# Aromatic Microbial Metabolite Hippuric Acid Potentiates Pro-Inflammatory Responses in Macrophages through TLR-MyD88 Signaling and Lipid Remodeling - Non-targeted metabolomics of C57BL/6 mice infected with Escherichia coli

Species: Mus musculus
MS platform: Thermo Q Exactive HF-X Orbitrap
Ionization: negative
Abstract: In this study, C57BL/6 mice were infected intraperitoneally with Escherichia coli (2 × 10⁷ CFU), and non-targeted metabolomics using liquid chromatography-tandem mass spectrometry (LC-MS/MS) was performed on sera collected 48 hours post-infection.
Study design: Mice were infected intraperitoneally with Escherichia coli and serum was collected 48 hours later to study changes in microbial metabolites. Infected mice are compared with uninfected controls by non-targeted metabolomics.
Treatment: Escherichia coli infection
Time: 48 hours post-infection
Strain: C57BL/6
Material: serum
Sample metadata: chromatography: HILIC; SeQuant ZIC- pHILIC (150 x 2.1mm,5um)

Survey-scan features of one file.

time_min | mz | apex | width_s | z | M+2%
22.43 | 73.029 | 1.3e6 | 16 | - | -
22.43 | 116.928 | 5.0e5 | 7 | - | -
22.45 | 76.970 | 4.1e5 | 6 | - | -
22.47 | 135.971 | 5.1e5 | 84 | - | -
22.49 | 91.022 | 3.6e6 | 3 | - | -
22.51 | 101.061 | 2.4e6 | 12 | - | -
22.51 | 171.139 | 1.6e6 | 20 | - | -
22.51 | 76.970 | 4.1e5 | 6 | - | -
22.53 | 91.022 | 3.4e6 | 6 | - | -
22.57 | 138.020 | 3.7e6 | 5 | - | -
22.57 | 143.108 | 3.1e6 | 13 | - | -
22.57 | 115.076 | 2.7e6 | 13 | - | -
22.57 | 112.986 | 2.3e6 | 12 | - | -
22.57 | 87.045 | 2.1e6 | 26 | - | -
22.58 | 172.958 | 7.0e5 | 14 | - | -
22.58 | 152.035 | 4.4e5 | 26 | - | -
22.60 | 121.029 | 2.3e6 | 12 | - | -
22.64 | 163.113 | 8.4e5 | 10 | - | -
22.66 | 112.986 | 2.5e6 | 6 | - | -
22.66 | 171.139 | 1.5e6 | 12 | - | -
22.66 | 94.038 | 4.2e5 | 278 | - | -
22.68 | 115.076 | 2.6e6 | 10 | - | -
22.72 | 112.986 | 2.5e6 | 6 | - | -
22.74 | 121.029 | 2.3e6 | 6 | - | -
22.74 | 129.092 | 1.2e6 | 8 | - | -
22.76 | 86.000 | 3.7e5 | 129 | - | -
22.78 | 163.113 | 8.9e5 | 17 | - | -
22.80 | 91.022 | 3.8e6 | 18 | - | -
22.80 | 237.125 | 2.9e6 | 99 | - | -
22.80 | 73.029 | 1.4e6 | 33 | - | -
22.80 | 213.015 | 3.6e5 | 23 | - | -
22.81 | 112.986 | 2.5e6 | 10 | - | -
22.81 | 85.030 | 7.0e5 | 97 | - | -
22.83 | 172.958 | 6.8e5 | 13 | - | -
22.85 | 138.020 | 3.6e6 | 8 | - | -
22.87 | 219.176 | 3.8e6 | 28 | - | -
22.87 | 87.045 | 2.2e6 | 25 | - | -
22.91 | 163.113 | 8.4e5 | 9 | - | -
22.91 | 213.015 | 3.2e5 | 6 | - | -
22.95 | 143.108 | 3.1e6 | 37 | - | -
22.95 | 121.029 | 2.2e6 | 13 | - | -
22.95 | 171.139 | 1.5e6 | 16 | - | -
22.97 | 115.076 | 2.8e6 | 18 | - | -
22.99 | 84.009 | 1.5e6 | 33 | - | -
23.01 | 112.986 | 2.6e6 | 5 | - | -
23.01 | 93.001 | 5.0e5 | 17 | - | -
23.01 | 165.041 | 2.6e5 | 354 | - | -
23.03 | 101.061 | 2.4e6 | 8 | - | -
23.04 | 138.020 | 3.6e6 | 13 | - | -
23.06 | 157.123 | 2.5e6 | 7 | - | -
23.08 | 75.009 | 2.0e6 | 33 | - | -
23.08 | 171.139 | 1.5e6 | 6 | - | -
23.10 | 112.986 | 2.6e6 | 6 | - | -
23.10 | 121.029 | 2.2e6 | 9 | - | -
23.10 | 89.024 | 1.0e6 | 75 | - | -
23.12 | 91.022 | 3.8e6 | 14 | - | -
23.12 | 115.076 | 2.7e6 | 7 | - | -
23.12 | 101.061 | 2.5e6 | 11 | - | -
23.18 | 172.958 | 7.0e5 | 23 | - | -
23.18 | 152.035 | 4.2e5 | 26 | - | -
23.20 | 138.020 | 3.6e6 | 9 | - | -
23.20 | 115.076 | 2.7e6 | 17 | - | -
23.20 | 157.123 | 2.4e6 | 16 | - | -
23.20 | 129.092 | 1.2e6 | 16 | - | -
23.20 | 116.928 | 4.7e5 | 23 | - | -
23.20 | 154.087 | 4.6e5 | 48 | - | -
23.29 | 91.022 | 3.8e6 | 11 | - | -
23.29 | 121.029 | 2.3e6 | 13 | - | -
23.29 | 163.113 | 8.9e5 | 20 | - | -
23.31 | 96.970 | 6.8e5 | 41 | - | -
23.39 | 143.108 | 3.1e6 | 16 | - | -
23.39 | 171.139 | 1.6e6 | 16 | - | -
23.39 | 172.958 | 7.8e5 | 11 | - | -
23.39 | 93.001 | 4.8e5 | 9 | - | -
23.39 | 76.970 | 4.5e5 | 10 | - | -
23.41 | 138.020 | 3.5e6 | 9 | - | -
23.43 | 116.928 | 4.5e5 | 22 | - | -
23.45 | 86.000 | 3.5e5 | 5 | - | -
23.47 | 73.029 | 1.4e6 | 34 | - | -
23.47 | 135.971 | 4.8e5 | 22 | - | -
23.47 | 95.980 | 4.1e5 | 8 | - | -
23.49 | 112.986 | 2.5e6 | 14 | - | -
23.49 | 213.015 | 3.7e5 | 40 | - | -
23.50 | 121.029 | 2.3e6 | 7 | - | -
23.50 | 84.009 | 1.5e6 | 5 | - | -
23.50 | 129.092 | 1.2e6 | 9 | - | -
23.50 | 163.113 | 8.6e5 | 13 | - | -
23.52 | 138.020 | 3.5e6 | 11 | - | -
23.52 | 157.123 | 2.5e6 | 14 | - | -
23.52 | 154.087 | 4.5e5 | 11 | - | -
23.52 | 86.000 | 3.1e5 | 10 | - | -
23.54 | 85.029 | 7.4e5 | 22 | - | -
23.60 | 219.175 | 3.8e6 | 71 | - | -
23.60 | 171.139 | 1.5e6 | 6 | - | -
23.60 | 93.001 | 5.2e5 | 29 | - | -
23.60 | 76.970 | 4.7e5 | 18 | - | -
23.62 | 143.108 | 3.1e6 | 9 | - | -
23.62 | 115.076 | 2.7e6 | 7 | - | -
23.62 | 121.029 | 2.3e6 | 6 | - | -
23.62 | 129.092 | 1.2e6 | 5 | - | -
23.62 | 128.035 | 4.5e5 | 113 | - | -
23.66 | 172.958 | 6.1e5 | 13 | - | -
23.70 | 143.108 | 3.0e6 | 9 | - | -
23.70 | 101.061 | 2.4e6 | 18 | - | -
23.70 | 75.009 | 1.8e6 | 11 | - | -
23.70 | 129.092 | 1.2e6 | 8 | - | -
23.72 | 157.123 | 2.6e6 | 6 | - | -
23.72 | 73.029 | 1.3e6 | 8 | - | -
23.73 | 85.029 | 6.8e5 | 11 | - | -
23.77 | 112.986 | 2.6e6 | 9 | - | -
23.79 | 76.970 | 4.4e5 | 10 | - | -
23.81 | 75.009 | 1.7e6 | 6 | - | -
23.81 | 171.139 | 1.5e6 | 18 | - | -
23.85 | 138.020 | 3.6e6 | 36 | - | -
23.85 | 157.123 | 2.5e6 | 13 | - | -
23.85 | 121.029 | 2.3e6 | 14 | - | -
23.87 | 143.108 | 3.3e6 | 8 | - | -
23.89 | 91.022 | 3.8e6 | 24 | - | -
23.89 | 112.986 | 2.6e6 | 8 | - | -
23.89 | 101.061 | 2.4e6 | 10 | - | -
23.89 | 87.045 | 2.2e6 | 31 | - | -
23.89 | 227.202 | 1.5e6 | 82 | - | -
23.89 | 73.029 | 1.4e6 | 13 | - | -
23.91 | 115.076 | 2.7e6 | 11 | - | -
23.91 | 129.092 | 1.2e6 | 16 | - | -
23.96 | 91.022 | 3.9e6 | 15 | - | -
23.96 | 93.001 | 4.6e5 | 11 | - | -
23.98 | 101.061 | 2.5e6 | 5 | - | -
23.98 | 213.015 | 4.0e5 | 83 | - | -
24.02 | 121.029 | 2.2e6 | 20 | - | -
24.02 | 163.113 | 8.3e5 | 6 | - | -
24.04 | 115.076 | 2.7e6 | 10 | - | -
24.04 | 101.061 | 2.5e6 | 8 | - | -
24.04 | 171.139 | 1.5e6 | 15 | - | -
24.04 | 172.958 | 6.2e5 | 28 | - | -
24.04 | 76.970 | 4.7e5 | 13 | - | -
24.06 | 143.108 | 3.1e6 | 10 | - | -
24.08 | 73.029 | 1.4e6 | 17 | - | -
24.10 | 163.113 | 8.7e5 | 14 | - | -
24.10 | 96.970 | 7.0e5 | 25 | - | -
24.12 | 86.000 | 3.4e5 | 34 | - | -
24.17 | 143.108 | 3.3e6 | 6 | - | -
24.17 | 129.092 | 1.2e6 | 5 | - | -
24.17 | 93.001 | 5.0e5 | 20 | - | -
24.17 | 76.970 | 4.9e5 | 5 | - | -
24.19 | 157.123 | 2.3e6 | 10 | - | -
24.21 | 112.986 | 2.6e6 | 5 | - | -
24.23 | 135.971 | 4.5e5 | 31 | - | -
24.27 | 171.139 | 1.5e6 | 10 | - | -
24.29 | 121.029 | 2.3e6 | 10 | - | -
24.29 | 96.970 | 6.9e5 | 11 | - | -
24.35 | 138.020 | 3.6e6 | 9 | - | -
24.35 | 157.123 | 2.6e6 | 9 | - | -
24.35 | 73.029 | 1.4e6 | 8 | - | -
24.35 | 85.029 | 7.2e5 | 36 | - | -
24.37 | 91.022 | 3.9e6 | 28 | - | -
24.37 | 237.125 | 2.9e6 | 32 | - | -
24.37 | 115.076 | 2.7e6 | 26 | - | -
24.37 | 87.045 | 2.3e6 | 31 | - | -
24.37 | 172.958 | 6.4e5 | 28 | - | -
24.37 | 95.980 | 4.4e5 | 46 | - | -
24.37 | 151.040 | 3.1e5 | 397 | - | -
24.39 | 101.061 | 2.5e6 | 20 | - | -
24.39 | 170.997 | 6.8e5 | 92 | - | -
24.40 | 73.029 | 1.4e6 | 7 | - | -
24.40 | 129.092 | 1.2e6 | 7 | - | -
24.46 | 112.986 | 2.8e6 | 18 | - | -
24.48 | 96.970 | 5.9e5 | 6 | - | -
24.52 | 73.029 | 1.4e6 | 17 | - | -
24.52 | 170.997 | 7.2e5 | 6 | - | -
24.52 | 76.970 | 5.4e5 | 24 | - | -
24.56 | 87.045 | 2.2e6 | 31 | - | -
24.58 | 157.123 | 2.5e6 | 8 | - | -
24.58 | 129.092 | 1.2e6 | 7 | - | -
24.61 | 91.022 | 3.7e6 | 6 | - | -
24.61 | 93.001 | 4.7e5 | 13 | - | -
24.63 | 89.024 | 1.0e6 | 56 | - | -
24.67 | 163.113 | 8.8e5 | 22 | - | -
24.71 | 115.076 | 2.7e6 | 10 | - | -
24.73 | 219.175 | 4.0e6 | 32 | - | -
24.73 | 143.108 | 3.3e6 | 10 | - | -
24.73 | 157.123 | 2.7e6 | 10 | - | -
24.73 | 101.061 | 2.5e6 | 7 | - | -
24.73 | 75.009 | 1.9e6 | 32 | - | -
24.73 | 84.009 | 1.6e6 | 42 | - | -
24.73 | 154.087 | 5.4e5 | 80 | - | -
24.75 | 138.020 | 3.5e6 | 28 | - | -
24.75 | 171.139 | 1.6e6 | 20 | - | -
24.75 | 85.029 | 7.2e5 | 22 | - | -
24.75 | 76.970 | 5.3e5 | 30 | - | -
24.77 | 121.029 | 2.4e6 | 6 | - | -
24.79 | 91.022 | 3.6e6 | 13 | - | -
24.83 | 94.038 | 4.2e5 | 102 | - | -
24.88 | 157.123 | 2.7e6 | 11 | - | -
24.88 | 121.029 | 2.3e6 | 11 | - | -
24.88 | 171.139 | 1.6e6 | 11 | - | -
24.88 | 227.202 | 1.6e6 | 44 | - | -
24.88 | 129.092 | 1.3e6 | 17 | - | -
24.90 | 115.076 | 2.7e6 | 11 | - | -
24.96 | 112.986 | 2.8e6 | 20 | - | -
